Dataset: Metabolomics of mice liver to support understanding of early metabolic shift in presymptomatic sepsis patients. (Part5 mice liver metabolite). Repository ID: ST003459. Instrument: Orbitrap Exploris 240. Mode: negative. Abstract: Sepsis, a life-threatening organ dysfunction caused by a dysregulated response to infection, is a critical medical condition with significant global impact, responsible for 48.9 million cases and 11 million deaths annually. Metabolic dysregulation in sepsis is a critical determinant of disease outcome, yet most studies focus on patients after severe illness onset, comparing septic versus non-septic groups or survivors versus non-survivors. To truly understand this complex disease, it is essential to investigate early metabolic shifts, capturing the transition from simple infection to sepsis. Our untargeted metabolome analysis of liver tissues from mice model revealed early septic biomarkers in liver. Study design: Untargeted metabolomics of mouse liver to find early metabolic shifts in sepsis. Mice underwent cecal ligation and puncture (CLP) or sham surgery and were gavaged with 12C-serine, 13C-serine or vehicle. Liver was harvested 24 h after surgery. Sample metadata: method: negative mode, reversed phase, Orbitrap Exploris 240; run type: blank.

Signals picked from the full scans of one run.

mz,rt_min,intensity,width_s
187.873,13.08,3.3e4,6
136.892,13.08,3.2e4,6
591.762,13.08,2.9e4,7
602.765,13.08,2.6e4,5
201.867,13.08,2.6e4,7
102.934,13.09,8.3e4,8
172.894,13.09,3.9e4,11
452.923,13.09,3.2e4,10
290.890,13.10,3.8e4,39
186.853,13.10,3.5e4,5
230.905,13.10,2.9e4,3
312.836,13.11,5.0e4,7
202.929,13.11,3.9e4,16
414.851,13.11,3.7e4,13
404.954,13.11,3.6e4,8
131.944,13.11,3.5e4,16
507.876,13.11,3.1e4,11
678.797,13.11,3.1e4,12
234.932,13.11,2.9e4,16
284.878,13.11,2.8e4,14
126.905,13.11,2.6e4,6
276.897,13.12,4.3e4,9
155.897,13.12,3.3e4,26
344.864,13.13,3.3e4,7
679.705,13.13,3.2e4,9
343.893,13.13,2.4e4,7
488.778,13.14,3.4e4,6
426.103,13.14,2.9e4,7
526.810,13.14,2.4e4,7
579.812,13.15,3.7e4,5
330.899,13.15,3.3e4,12
237.959,13.15,3.3e4,13
324.908,13.15,3.2e4,17
394.818,13.15,3.2e4,7
562.778,13.15,2.5e4,7
147.935,13.17,4.2e4,73
667.703,13.17,3.6e4,5
250.884,13.17,3.5e4,18
128.871,13.17,3.4e4,28
538.801,13.17,3.4e4,11
266.896,13.17,3.4e4,11
214.926,13.17,3.0e4,11
189.940,13.17,3.0e4,11
660.711,13.17,2.6e4,5
304.915,13.18,4.3e4,6
156.895,13.18,3.7e4,32
500.784,13.18,3.5e4,5
112.988,13.18,3.3e4,5
199.887,13.18,3.3e4,12
130.984,13.18,2.8e4,13
314.848,13.18,2.7e4,5
748.724,13.18,2.7e4,11
102.933,13.19,7.8e4,8
209.928,13.19,2.5e4,5
218.868,13.20,3.4e4,8
192.890,13.20,2.9e4,24
328.890,13.20,2.6e4,8
390.872,13.21,4.8e4,36
101.981,13.21,4.1e4,7
464.803,13.21,3.7e4,8
117.000,13.21,3.3e4,18
261.881,13.21,2.9e4,6
294.880,13.22,4.7e4,20
417.848,13.22,4.1e4,12
231.871,13.22,3.8e4,28
333.865,13.22,3.2e4,13
166.994,13.23,3.7e4,43
159.887,13.24,3.4e4,19
482.811,13.24,3.3e4,27
208.977,13.24,3.3e4,4
89.005,13.24,3.2e4,5
159.947,13.24,3.0e4,6
136.872,13.24,2.9e4,8
216.870,13.25,4.5e4,32
611.717,13.25,3.9e4,13
257.920,13.25,3.8e4,18
264.889,13.25,3.2e4,14
455.787,13.25,3.1e4,7
271.874,13.26,4.5e4,79
114.949,13.26,3.9e4,69
372.900,13.26,3.5e4,5
142.929,13.26,3.4e4,10
186.853,13.26,3.3e4,5
189.940,13.26,3.2e4,3
200.859,13.28,1.0e5,3
165.894,13.28,5.0e4,16
201.867,13.28,4.8e4,11
143.914,13.28,2.9e4,4
138.899,13.28,2.8e4,13
174.961,13.28,2.5e4,5
102.934,13.29,7.1e4,7
248.922,13.29,4.2e4,20
154.974,13.29,3.7e4,7
292.883,13.29,3.5e4,35
324.846,13.29,3.3e4,9
342.825,13.29,3.1e4,11
203.074,13.29,3.0e4,7
495.791,13.29,2.4e4,12
367.877,13.30,4.4e4,19
778.711,13.30,3.9e4,15
